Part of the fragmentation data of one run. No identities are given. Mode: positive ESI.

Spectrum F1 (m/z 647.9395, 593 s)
133.088:860
144.079:699
166.089:662
177.115:999
333.186:637
377.209:399

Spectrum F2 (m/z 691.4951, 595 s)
691.494:999

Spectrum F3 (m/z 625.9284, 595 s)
133.088:783
144.076:999
166.089:397
177.115:300
188.102:273
221.143:236
283.263:495
333.192:446
377.216:265
421.233:251

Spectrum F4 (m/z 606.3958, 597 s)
133.089:21
166.091:21
177.116:29
377.215:23
421.248:26
603.443:999
604.446:869
606.394:416

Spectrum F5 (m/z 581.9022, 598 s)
133.087:296
144.075:363
166.090:341
177.113:585
188.102:214
221.136:281
283.265:999
333.192:200
377.212:299
419.229:214

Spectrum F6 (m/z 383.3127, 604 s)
95.088:34
338.377:39
368.388:117
383.313:999

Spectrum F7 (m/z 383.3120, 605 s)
338.372:46
350.378:50
368.387:163
383.312:999

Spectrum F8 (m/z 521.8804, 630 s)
133.081:570
173.157:629
177.113:999
311.219:648
371.239:765
467.369:789

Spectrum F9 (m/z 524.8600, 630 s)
173.150:46
524.861:999

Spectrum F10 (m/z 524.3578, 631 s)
173.155:60
524.357:999

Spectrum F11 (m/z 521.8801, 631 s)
115.113:739
173.153:999
231.201:759
445.316:932

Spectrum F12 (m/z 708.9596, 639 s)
144.075:100
177.111:72
188.102:62
377.225:80
708.962:999

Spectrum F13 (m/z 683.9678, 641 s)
133.087:509
144.075:789
166.091:999
177.112:683
221.137:549
377.213:271
499.362:264

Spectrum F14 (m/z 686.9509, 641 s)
133.085:186
166.090:96
177.112:85
188.103:102
377.212:65
686.947:999

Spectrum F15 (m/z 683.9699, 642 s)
131.069:315
133.087:841
144.076:816
166.090:999
177.114:396
188.101:427
210.113:477
221.138:750
333.185:307
347.164:310
377.214:569
421.235:661
457.318:322

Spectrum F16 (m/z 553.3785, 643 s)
115.113:38
173.153:56
487.323:26
553.379:999

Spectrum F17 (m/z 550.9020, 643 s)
173.155:999

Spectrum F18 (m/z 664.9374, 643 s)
133.089:81
144.075:69
166.089:63
333.190:44
377.217:56
421.236:41
664.933:999

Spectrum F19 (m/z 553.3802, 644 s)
173.151:30
371.241:26
387.266:25
553.379:999

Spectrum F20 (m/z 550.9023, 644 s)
115.113:574
117.090:432
173.155:999
174.159:432
369.255:407
429.274:492

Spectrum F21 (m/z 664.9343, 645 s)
133.088:76
144.078:85
166.088:102
177.114:103
657.362:75
664.935:999

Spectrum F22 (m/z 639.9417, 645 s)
122.061:248
133.087:999
144.077:504
166.089:272
177.112:879
188.104:727
221.142:294
334.198:336
341.332:322
377.210:402
378.214:274
419.220:336
421.235:370
551.298:272

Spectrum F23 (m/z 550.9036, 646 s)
115.113:173
173.155:999
255.157:170
369.260:193
387.276:201

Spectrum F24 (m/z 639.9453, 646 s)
133.087:514
144.078:310
155.097:168
166.088:420
177.113:999
188.101:161
221.142:272
421.245:161

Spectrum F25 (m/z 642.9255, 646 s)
133.088:58
144.080:65
166.091:130
177.113:47
188.107:39
377.213:39
642.924:999

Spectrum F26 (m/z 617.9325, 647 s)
102.072:185
124.083:195
133.087:995
144.077:461
166.089:639
177.113:928
188.101:253
221.140:195
333.186:240
377.214:486
421.240:245
485.347:234
569.310:235
613.345:179
615.446:999

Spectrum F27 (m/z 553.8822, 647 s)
173.153:54
553.881:999

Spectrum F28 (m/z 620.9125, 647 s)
144.076:91
188.105:37
377.209:39
569.310:37
620.911:999

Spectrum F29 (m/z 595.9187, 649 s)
131.070:264
133.088:957
144.075:505
166.091:999
177.112:503
188.103:379
210.114:359
221.137:250
377.215:419
421.244:246
569.310:284

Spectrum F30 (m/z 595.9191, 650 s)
133.086:999
144.077:611
166.092:559
177.113:777
221.139:388
334.201:298
377.214:422
421.238:422
485.347:292

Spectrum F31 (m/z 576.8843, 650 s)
144.077:85
166.094:101
576.883:999

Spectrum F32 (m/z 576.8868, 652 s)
144.077:76
177.114:100
576.885:999

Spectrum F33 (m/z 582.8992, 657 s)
173.155:88
255.229:121
283.260:106
582.898:999

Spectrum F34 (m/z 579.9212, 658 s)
173.152:999
174.163:406
231.194:563
283.259:309

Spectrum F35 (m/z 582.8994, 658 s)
255.230:84
371.242:44
582.901:999

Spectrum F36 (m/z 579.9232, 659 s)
115.112:249
117.091:297
173.154:999
174.156:142
231.196:220
233.173:198
255.237:142
283.260:150
311.212:255
369.263:160
371.237:146
389.254:202
429.277:301
445.314:229

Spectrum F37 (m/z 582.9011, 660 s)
173.153:78
231.198:25
582.899:999

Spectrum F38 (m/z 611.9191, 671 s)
611.422:999
611.923:731

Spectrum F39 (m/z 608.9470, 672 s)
115.111:489
117.091:430
173.153:999
231.195:530

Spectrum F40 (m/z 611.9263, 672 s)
173.156:52
174.157:32
231.190:38
387.264:32
611.924:999

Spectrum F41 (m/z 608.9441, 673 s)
115.113:309
117.092:200
173.154:999
174.151:318
175.133:207
231.199:537
232.203:169
233.169:252
311.224:227
331.221:173
369.254:171
371.239:495
389.255:191
427.304:171
429.290:222
561.395:189

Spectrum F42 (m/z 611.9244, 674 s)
173.156:40
369.259:18
429.287:15
611.923:999

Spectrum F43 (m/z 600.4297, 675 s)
115.113:409
173.155:999
174.155:267
185.139:167
231.195:262
233.178:201
255.152:261
311.224:177
313.198:339
329.223:165
369.263:172
371.241:286
427.303:229
430.285:154
445.308:160
503.345:188
543.380:269

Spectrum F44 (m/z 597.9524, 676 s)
115.113:428
117.091:275
133.086:754
173.153:999
175.134:162
177.113:181
311.218:138
327.204:211
371.235:169
427.305:182
429.281:156
579.479:153
580.489:169

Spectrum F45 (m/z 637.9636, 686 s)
115.110:597
117.088:571
173.154:999
185.132:576

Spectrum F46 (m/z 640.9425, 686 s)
173.154:77
640.942:999

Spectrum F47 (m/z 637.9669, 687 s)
115.114:598
173.154:999
185.134:325
214.153:387
231.195:504
429.272:387

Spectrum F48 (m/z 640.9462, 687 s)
115.114:43
173.153:43
231.200:40
640.946:999

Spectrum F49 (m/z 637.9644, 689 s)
115.111:133
117.091:210
173.153:999
185.132:130
231.195:144
289.237:83
311.219:116
313.200:114
369.266:109
371.241:202
429.271:118
485.339:93
487.304:106
503.356:89
563.377:92

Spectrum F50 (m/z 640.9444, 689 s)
173.154:76
185.131:16
313.207:17
427.308:19
429.276:28
504.344:17
640.944:999

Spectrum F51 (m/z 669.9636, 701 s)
115.113:63
173.154:70
371.243:30
669.963:999

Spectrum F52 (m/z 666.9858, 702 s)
115.112:410
117.091:249
173.154:999
174.158:94
175.135:117
185.134:106
214.154:135
231.196:404
233.175:141
289.238:166
313.196:105
369.262:159
371.238:322
429.280:114
430.289:122
445.314:168
487.316:141
503.346:116
563.378:96
603.407:110

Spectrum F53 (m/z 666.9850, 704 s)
115.111:368
117.089:156
173.154:999
174.156:215
175.134:114
185.135:101
214.151:59
231.195:360
232.193:65
233.174:146
272.197:67
289.241:64
311.216:106
369.260:92
371.237:242
372.244:65
387.277:142
427.300:79
429.279:64
445.310:96
487.323:70
621.419:58

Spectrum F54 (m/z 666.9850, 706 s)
115.112:447
116.114:106
117.090:302
173.153:999
174.156:262
175.132:115
185.133:205
231.194:410
233.175:133
289.236:122
347.281:144
369.258:145
370.264:84
371.238:309
387.273:165
445.313:135
485.329:217
487.323:99
544.382:95
545.366:114
621.415:88
659.458:218

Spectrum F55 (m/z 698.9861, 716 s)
115.111:68
173.153:175
185.140:56
311.214:51
371.246:40
429.276:64
698.984:999

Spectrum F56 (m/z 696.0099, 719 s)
115.112:142
117.091:209
159.136:62
173.154:999
174.160:146
175.136:120
185.133:185
214.156:162
231.197:270
232.202:48
233.175:122
289.239:103
311.217:66
369.259:81
371.245:93
427.297:77
429.281:73
445.319:47
487.334:60
680.459:51

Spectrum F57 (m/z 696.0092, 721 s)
115.112:385
116.115:83
117.092:303
157.120:85
173.155:999
174.155:188
175.132:176
185.134:113
214.157:218
231.195:207
233.175:123
289.238:170
291.219:115
311.219:121
371.238:191
387.273:106
427.295:99
429.283:150
446.315:125
487.322:102
504.351:82
679.454:149

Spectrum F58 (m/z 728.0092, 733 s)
115.113:66
173.152:132
185.138:63
311.217:54
369.267:44
728.008:999

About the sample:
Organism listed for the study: Homo sapiens
Acquired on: maXis
Preparation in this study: Dust extracts analysed by reversed-phase LC on a Bruker maXis QTOF, positive mode data-dependent MS/MS, m/z 50-2000, 16 min gradient.
Sample: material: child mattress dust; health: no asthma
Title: Mattress Dust
Repository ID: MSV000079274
